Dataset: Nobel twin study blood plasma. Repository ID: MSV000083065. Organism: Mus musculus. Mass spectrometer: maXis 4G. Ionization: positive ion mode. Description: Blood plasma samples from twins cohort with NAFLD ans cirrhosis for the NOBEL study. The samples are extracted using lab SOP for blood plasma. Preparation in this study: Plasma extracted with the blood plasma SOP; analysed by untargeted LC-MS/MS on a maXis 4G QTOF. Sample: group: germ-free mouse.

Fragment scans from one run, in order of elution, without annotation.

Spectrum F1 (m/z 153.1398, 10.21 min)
# Ion m/z | Rel. Int.
153.1408 | 999
150.9592 | 54
141.0414 | 71
137.0490 | 35
131.9760 | 122
131.9490 | 39
128.9753 | 58
125.1107 | 64
120.0358 | 42
113.9633 | 58
111.9700 | 48
111.9462 | 38
107.9615 | 46
92.9077 | 94
83.9299 | 30

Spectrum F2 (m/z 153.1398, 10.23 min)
# Ion m/z | Rel. Int.
153.1395 | 999
142.9699 | 103
135.1189 | 75
131.9788 | 215
111.0564 | 90
107.0256 | 85

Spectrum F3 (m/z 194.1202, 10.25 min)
# Ion m/z | Rel. Int.
194.1195 | 999
192.1372 | 86
176.2068 | 73
176.1845 | 95
175.8476 | 108
172.9874 | 155
172.9736 | 138
171.9581 | 461
170.9418 | 121
169.9552 | 172
168.9474 | 129
167.0697 | 207
166.9925 | 125
164.9920 | 134
157.9337 | 146
154.9617 | 129
153.9547 | 129
153.9422 | 103
152.9600 | 142
152.9334 | 168
151.9535 | 142
151.9366 | 125
150.9372 | 237
141.9714 | 125
140.9456 | 103
139.0725 | 47
135.0408 | 293
134.9608 | 52
127.1325 | 121
110.0736 | 168
107.9611 | 177
97.9907 | 121
91.9029 | 168
83.0230 | 155

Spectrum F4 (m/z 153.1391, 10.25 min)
# Ion m/z | Rel. Int.
153.1393 | 999
149.9595 | 76
142.9655 | 175
125.9658 | 229
113.9645 | 95
113.9429 | 168
113.0584 | 153
111.0079 | 141
109.9594 | 76
107.9613 | 214
107.9323 | 149
102.9505 | 122
100.9339 | 141
99.9229 | 69
84.9349 | 114

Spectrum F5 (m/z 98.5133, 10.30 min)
# Ion m/z | Rel. Int.
97.0114 | 821
96.0104 | 562
90.9380 | 218
88.0055 | 477
87.0062 | 999
86.0070 | 287
78.9981 | 75
77.9990 | 333

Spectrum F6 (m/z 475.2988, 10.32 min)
# Ion m/z | Rel. Int.
475.2960 | 529
473.3406 | 78
473.2350 | 81
437.2477 | 113
435.1923 | 86
421.2378 | 135
420.2363 | 316
419.2362 | 855
418.8171 | 100
415.2325 | 120
413.2082 | 88
374.9159 | 91
364.1790 | 353
363.1725 | 999
363.0896 | 81
361.1255 | 95
331.2178 | 132
317.9003 | 76
315.1823 | 91
308.1105 | 206
307.1099 | 397
304.2596 | 83
261.1388 | 78
252.0488 | 145
251.0463 | 820
250.9839 | 76
222.9880 | 83
186.0470 | 98
173.1351 | 91
171.0735 | 91
154.0720 | 95
139.0623 | 118
138.0661 | 91
130.9281 | 71
130.1584 | 108
95.0834 | 73

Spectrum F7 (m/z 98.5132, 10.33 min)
# Ion m/z | Rel. Int.
97.0018 | 119
96.0100 | 999
88.0035 | 389
87.0018 | 265
77.9982 | 177
77.0026 | 265

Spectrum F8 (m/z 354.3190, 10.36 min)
# Ion m/z | Rel. Int.
354.3203 | 458
350.3190 | 38
349.3106 | 138
333.3073 | 42
332.3061 | 150
331.3043 | 999
314.2993 | 81
313.2970 | 264
302.1598 | 45
271.1312 | 45
248.2426 | 50
231.2004 | 36
223.2444 | 38
215.1812 | 41
196.9657 | 45
184.9469 | 38
157.0785 | 38
157.0220 | 43
147.0862 | 144
145.1075 | 49
142.9742 | 42
137.1337 | 43
131.0904 | 134
129.0752 | 41
117.0739 | 221
115.0560 | 47
113.0797 | 124
113.0593 | 65
113.0452 | 43
107.0540 | 108
101.0427 | 71
99.0637 | 262
89.0420 | 154
85.0466 | 66
77.0057 | 48
75.0280 | 57

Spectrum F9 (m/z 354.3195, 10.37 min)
# Ion m/z | Rel. Int.
354.3208 | 782
349.3187 | 213
333.3042 | 92
332.3045 | 137
331.3028 | 999
331.1945 | 68
313.8746 | 77
313.2893 | 422
308.8992 | 70
308.8583 | 68
307.9492 | 72
290.2592 | 68
230.0867 | 72
225.0246 | 68
224.9425 | 87
217.1626 | 120
175.1528 | 87
168.0428 | 75
166.0824 | 68
147.0832 | 111
145.1037 | 80
139.1357 | 79
133.0997 | 65
131.0899 | 208
127.1423 | 68
127.0938 | 65
117.0747 | 101
107.0511 | 65
99.0591 | 106
92.0613 | 72
85.0443 | 65
83.0857 | 80
79.0227 | 101
79.0097 | 133
77.0070 | 249
75.0287 | 67

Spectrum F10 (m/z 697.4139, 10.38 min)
# Ion m/z | Rel. Int.
697.4098 | 999
655.0584 | 124
651.3945 | 128
639.1332 | 124
622.9344 | 329
589.8253 | 205
537.3602 | 159
477.2875 | 120
438.2097 | 124
420.2854 | 186
414.2671 | 143
406.2801 | 139
394.2950 | 143
387.1752 | 128
381.1133 | 132
380.2111 | 201
362.2243 | 228
337.0870 | 128
331.1006 | 139
329.1643 | 221
324.9877 | 139
315.0077 | 135
303.0099 | 139
291.2255 | 147
282.1802 | 166
275.8764 | 124
267.9944 | 178
267.0176 | 139
232.0047 | 120
201.1086 | 236
141.0898 | 143
140.0700 | 139
123.0409 | 174
121.1020 | 151
117.0917 | 290
89.0597 | 124

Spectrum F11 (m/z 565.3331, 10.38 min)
# Ion m/z | Rel. Int.
547.3582 | 352
534.0874 | 277
509.9869 | 277
505.0826 | 310
452.1006 | 243
435.2148 | 277
434.9752 | 243
393.3033 | 235
389.7026 | 235
379.7875 | 310
356.2735 | 243
353.2072 | 294
351.1678 | 302
347.1818 | 428
330.7665 | 277
311.9298 | 310
304.2785 | 269
284.8778 | 420
284.2791 | 319
282.2786 | 999
281.0939 | 302
277.1403 | 269
251.0581 | 319
247.2462 | 277
245.1518 | 252
235.0953 | 327
227.1053 | 269
212.1410 | 420
184.0747 | 512
169.0181 | 243
154.9327 | 310
151.0962 | 386
131.0885 | 352
114.0950 | 277
97.1049 | 235
82.9454 | 252

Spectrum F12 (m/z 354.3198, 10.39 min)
# Ion m/z | Rel. Int.
354.3195 | 508
350.3137 | 84
349.3111 | 63
337.3005 | 46
333.3040 | 60
332.3046 | 116
331.3039 | 999
330.3111 | 77
315.1688 | 40
314.2816 | 55
313.2953 | 211
296.2770 | 43
271.2274 | 63
263.2329 | 42
251.7841 | 53
243.2114 | 41
207.1288 | 42
182.9495 | 41
170.0781 | 54
167.0663 | 40
162.9963 | 40
149.1015 | 59
145.1059 | 40
137.1335 | 47
132.0921 | 52
131.0913 | 124
129.0731 | 45
129.0501 | 45
117.0733 | 90
111.0709 | 46
103.0637 | 54
101.0438 | 42
95.0879 | 39
95.0170 | 92
91.0491 | 46
77.0068 | 131

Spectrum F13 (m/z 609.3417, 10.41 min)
# Ion m/z | Rel. Int.
609.3464 | 999
607.4285 | 67
566.4803 | 49
557.9522 | 47
532.2158 | 80
521.2661 | 46
514.2318 | 47
489.8300 | 56
483.3414 | 59
480.9560 | 64
470.1493 | 52
359.1809 | 56
343.0807 | 50
337.2034 | 93
326.2099 | 54
325.2110 | 50
319.1841 | 43
314.9267 | 54
309.1271 | 61
300.1987 | 59
295.1871 | 45
283.2837 | 57
271.1503 | 77
233.1485 | 45
207.0596 | 60
197.0769 | 46
185.1334 | 46
173.0580 | 43
168.8896 | 50
156.9339 | 46
155.0303 | 46
134.0856 | 47
133.0689 | 53
124.0538 | 56
123.0809 | 75
109.0657 | 46

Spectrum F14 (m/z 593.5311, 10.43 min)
# Ion m/z | Rel. Int.
593.5323 | 999
591.5178 | 119
591.2180 | 139
575.5185 | 251
562.1627 | 122
554.0473 | 96
518.3955 | 103
491.3654 | 119
479.8224 | 122
463.2496 | 116
454.1927 | 109
446.0270 | 109
425.2211 | 96
410.9905 | 122
403.2677 | 106
391.3389 | 96
387.1538 | 112
372.9676 | 119
369.1988 | 99
367.0626 | 142
353.1896 | 126
327.0137 | 122
313.0243 | 139
305.0081 | 103
292.8932 | 119
266.9951 | 106
179.0654 | 122
165.0939 | 112
158.9385 | 99
155.0465 | 103
147.1044 | 126
139.0290 | 185
136.9297 | 109
135.1143 | 119
131.0864 | 116
117.9645 | 99

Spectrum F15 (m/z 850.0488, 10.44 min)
# Ion m/z | Rel. Int.
850.0468 | 153
813.5624 | 83
810.0168 | 99
809.0102 | 182
808.0057 | 999
807.9324 | 175
806.7341 | 148
746.9354 | 110
675.9716 | 108
635.9622 | 92
623.6729 | 76
606.8932 | 70
559.5007 | 90
543.9565 | 94
482.0090 | 97
450.8135 | 150
447.8180 | 70
400.0444 | 70
353.2906 | 79
345.8188 | 85
323.8044 | 72
283.8384 | 67
253.1075 | 70
249.9023 | 67
248.9154 | 220
236.8157 | 88
234.9997 | 79
230.0399 | 103
227.9289 | 70
225.0422 | 70
224.0652 | 67
223.9435 | 94
223.1536 | 70
132.9971 | 81
119.9719 | 112
84.0911 | 85

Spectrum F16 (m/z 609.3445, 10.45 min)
# Ion m/z | Rel. Int.
609.3511 | 999
607.0006 | 46
605.7320 | 49
602.7036 | 47
587.8673 | 49
575.0698 | 40
523.3204 | 44
517.0893 | 43
509.4680 | 43
483.2757 | 68
415.1129 | 61
411.1712 | 47
410.0356 | 44
394.3073 | 52
377.0205 | 56
351.8181 | 47
351.1780 | 43
338.8087 | 46
333.1296 | 56
329.1896 | 55
327.1642 | 53
325.2021 | 46
311.1518 | 43
309.1315 | 50
297.0308 | 44
285.1474 | 43
284.8953 | 53
282.9057 | 55
266.8752 | 50
239.1287 | 102
184.9528 | 43
167.0729 | 49
166.9458 | 52
146.9421 | 59
89.0609 | 59
80.9523 | 49

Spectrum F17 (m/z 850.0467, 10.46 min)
# Ion m/z | Rel. Int.
850.0592 | 110
824.2570 | 57
809.0059 | 355
808.0040 | 999
807.2085 | 59
767.9412 | 82
749.0178 | 67
709.9280 | 92
675.9685 | 90
563.9893 | 59
527.8527 | 62
495.9024 | 56
412.1036 | 59
409.2279 | 72
382.8508 | 75
377.9135 | 56
359.9496 | 90
353.2596 | 57
319.9320 | 92
319.1835 | 56
312.9409 | 70
295.1922 | 74
286.8126 | 56
252.9572 | 59
252.0472 | 60
247.9356 | 62
245.9356 | 100
237.0046 | 92
236.9636 | 65
228.9081 | 54
218.1259 | 72
217.9561 | 54
216.9630 | 98
209.9733 | 67
193.0353 | 56
148.9918 | 57

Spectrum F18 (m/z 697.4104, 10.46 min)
# Ion m/z | Rel. Int.
697.4157 | 999
693.6223 | 111
661.0453 | 133
623.2454 | 124
613.6333 | 141
610.2827 | 137
565.1604 | 150
523.1230 | 141
517.0210 | 141
489.3360 | 116
439.4320 | 150
437.0215 | 116
394.3086 | 167
387.1639 | 146
369.1964 | 111
346.0469 | 159
344.8699 | 129
337.0093 | 120
335.0436 | 141
317.2459 | 197
314.0972 | 107
309.1695 | 210
291.1194 | 133
279.1534 | 146
268.9468 | 107
237.1125 | 163
221.0803 | 214
207.0563 | 137
193.0764 | 133
175.0358 | 219
154.9805 | 137
135.0829 | 116
129.0933 | 154
108.9558 | 137
89.0586 | 193
80.9475 | 159

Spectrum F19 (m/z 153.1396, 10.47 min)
# Ion m/z | Rel. Int.
153.1408 | 999
126.9728 | 47
124.0820 | 56
97.0647 | 51

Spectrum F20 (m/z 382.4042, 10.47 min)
# Ion m/z | Rel. Int.
382.4056 | 999
345.2651 | 96
345.0276 | 52
340.3582 | 73
339.9514 | 78
339.1794 | 75
339.1343 | 120
339.0536 | 113
325.1671 | 56
317.0500 | 108
281.2982 | 78
269.0969 | 68
265.0200 | 59
248.1486 | 54
244.0651 | 35
243.8228 | 56
242.0733 | 68
233.1092 | 49
213.1413 | 96
207.8352 | 103
197.0801 | 54
196.8542 | 52
193.0789 | 68
180.0779 | 68
178.9579 | 63
159.0014 | 89
153.0929 | 75
152.0790 | 87
151.0401 | 61
151.0102 | 82
137.0287 | 132
121.1016 | 80
99.0444 | 87
98.9746 | 103

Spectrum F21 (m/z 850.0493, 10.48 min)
# Ion m/z | Rel. Int.
850.0508 | 172
819.5771 | 45
810.0523 | 51
809.0058 | 172
807.9974 | 999
793.9387 | 45
779.0171 | 51
675.9785 | 62
664.0972 | 48
631.8713 | 45
609.1599 | 60
546.8601 | 63
482.9966 | 62
476.0378 | 55
471.9599 | 55
451.9608 | 67
448.1425 | 60
431.9445 | 56
388.9886 | 47
369.9276 | 51
339.1297 | 51
337.0020 | 57
332.9808 | 66
265.8731 | 51
249.1379 | 47
248.9144 | 44
246.9207 | 60
245.0350 | 44
235.9736 | 56
233.9323 | 45
191.9848 | 45
144.9600 | 47
133.0714 | 77
99.0442 | 51
89.0580 | 56
80.9481 | 44

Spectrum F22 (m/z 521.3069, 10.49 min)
# Ion m/z | Rel. Int.
521.3025 | 999
519.2462 | 252
499.6922 | 139
450.2098 | 101
442.9000 | 92
434.4054 | 122
432.7840 | 88
428.4898 | 143
404.9077 | 139
393.0556 | 151
385.2685 | 92
385.1648 | 164
378.9212 | 155
351.1840 | 155
337.2082 | 134
297.0457 | 113
286.9848 | 88
279.7942 | 176
250.1180 | 143
234.9014 | 160
233.8593 | 151
214.9264 | 126
213.0236 | 101
211.9028 | 97
207.0678 | 122
202.9642 | 126
199.8720 | 105
199.0567 | 256
177.0860 | 118
172.8839 | 151
146.9794 | 101
133.9290 | 151
132.9424 | 176
131.0430 | 172
118.9723 | 105
117.9620 | 101

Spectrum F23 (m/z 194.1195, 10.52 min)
# Ion m/z | Rel. Int.
194.1181 | 999
190.9128 | 68
185.1286 | 132
184.1157 | 138
181.9812 | 126
177.0588 | 95
172.9777 | 160
171.9570 | 117
170.9497 | 221
169.9611 | 86
168.9480 | 77
167.9000 | 95
166.0633 | 120
164.9996 | 135
151.9505 | 120
151.9338 | 105
149.0101 | 194
146.9735 | 111
135.0461 | 329
134.9574 | 111
131.9539 | 101
128.9890 | 111
106.9635 | 83
83.0497 | 105

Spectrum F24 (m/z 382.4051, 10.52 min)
# Ion m/z | Rel. Int.
382.4059 | 999
368.2492 | 107
367.3299 | 102
362.2616 | 64
339.1675 | 64
334.1655 | 96
323.0688 | 59
320.8562 | 112
305.1734 | 75
296.9654 | 75
295.1243 | 107
279.0229 | 107
264.9196 | 83
259.8925 | 110
255.1337 | 110
253.1097 | 72
249.0859 | 99
234.9815 | 70
233.9640 | 99
223.1300 | 67
186.8428 | 80
176.9687 | 67
176.0332 | 86
158.9749 | 86
152.9569 | 145
145.9068 | 107
143.1010 | 86
143.0152 | 86
141.1062 | 91
140.0645 | 94
132.0460 | 88
123.1182 | 62
123.0797 | 62
121.0603 | 94
120.0124 | 123
109.1010 | 96

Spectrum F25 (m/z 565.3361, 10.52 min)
# Ion m/z | Rel. Int.
565.3344 | 999
563.3630 | 74
546.2678 | 96
513.5862 | 109
466.5436 | 104
453.1499 | 99
450.3034 | 109
424.3684 | 76
420.0966 | 96
416.8729 | 76
406.1284 | 132
398.8088 | 79
393.2986 | 124
377.0953 | 107
376.6898 | 101
369.1909 | 79
368.9064 | 74
348.1894 | 124
322.9267 | 74
292.8858 | 89
284.0441 | 74
274.9984 | 104
239.0646 | 79
237.1115 | 142
227.0633 | 129
219.1224 | 76
215.1002 | 89
205.1060 | 71
185.1154 | 71
181.0900 | 94
179.1056 | 81
166.8344 | 112
163.0739 | 81
155.9873 | 84
142.0968 | 68
82.9445 | 71

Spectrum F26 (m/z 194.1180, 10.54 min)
# Ion m/z | Rel. Int.
194.1159 | 710
190.9518 | 131
189.9835 | 158
188.9256 | 145
175.9518 | 92
172.9828 | 263
171.9575 | 285
169.9458 | 311
167.0247 | 175
164.9870 | 280
164.0520 | 241
158.0104 | 232
154.9662 | 175
153.9514 | 285
152.9314 | 140
151.9466 | 329
135.0784 | 127
135.0455 | 999
126.0915 | 136
123.9632 | 145
120.9598 | 131
107.9590 | 140
100.9399 | 140
97.0652 | 153

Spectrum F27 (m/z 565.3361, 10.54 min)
# Ion m/z | Rel. Int.
565.3348 | 999
563.5031 | 175
563.3314 | 119
524.3835 | 161
514.8137 | 164
485.2239 | 143
482.9516 | 101
473.8187 | 133
471.2937 | 112
444.4162 | 112
432.2105 | 119
424.6916 | 101
424.0931 | 175
410.2066 | 136
393.3096 | 150
378.2667 | 98
349.0623 | 133
339.9674 | 147
338.9913 | 119
333.2187 | 143
329.1496 | 94
324.7346 | 129
283.1635 | 168
283.1110 | 91
282.8246 | 150
265.0599 | 94
258.8629 | 122
246.9133 | 161
236.9344 | 112
197.8419 | 101
193.1162 | 91
190.0148 | 126
126.1421 | 94
107.0115 | 161
97.0628 | 129
80.9499 | 115

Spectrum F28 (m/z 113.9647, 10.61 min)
# Ion m/z | Rel. Int.
113.9651 | 999
110.0176 | 137
102.9639 | 99
102.0076 | 108
100.9394 | 128
100.0090 | 213
99.0070 | 119
97.0687 | 230
95.0516 | 93
92.0007 | 282
91.0025 | 681
90.9493 | 166
80.9331 | 117

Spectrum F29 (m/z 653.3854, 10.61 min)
# Ion m/z | Rel. Int.
653.3922 | 999
617.4318 | 96
602.2459 | 100
583.2436 | 107
582.3021 | 93
565.8029 | 100
547.2900 | 121
498.9231 | 127
441.2093 | 96
440.3956 | 141
435.2458 | 107
412.3305 | 103
409.2752 | 107
404.1723 | 124
382.7071 | 100
381.0687 | 114
367.1690 | 114
310.9925 | 110
307.1963 | 114
297.2573 | 103
287.0664 | 162
271.1312 | 96
248.8813 | 110
243.0094 | 114
221.1128 | 152
221.0349 | 155
194.1892 | 141
184.0672 | 110
165.0462 | 100
157.1180 | 124
136.0899 | 165
132.9382 | 158
102.0650 | 152
95.0881 | 141
91.0550 | 131
89.0584 | 103

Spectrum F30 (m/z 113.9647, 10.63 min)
# Ion m/z | Rel. Int.
113.9648 | 999
108.9605 | 83
101.0052 | 238
100.0109 | 159
99.0046 | 102
92.0021 | 166
91.0021 | 534
90.9496 | 278
90.0006 | 255
85.0468 | 42
84.9383 | 45
84.0650 | 21
81.9962 | 64
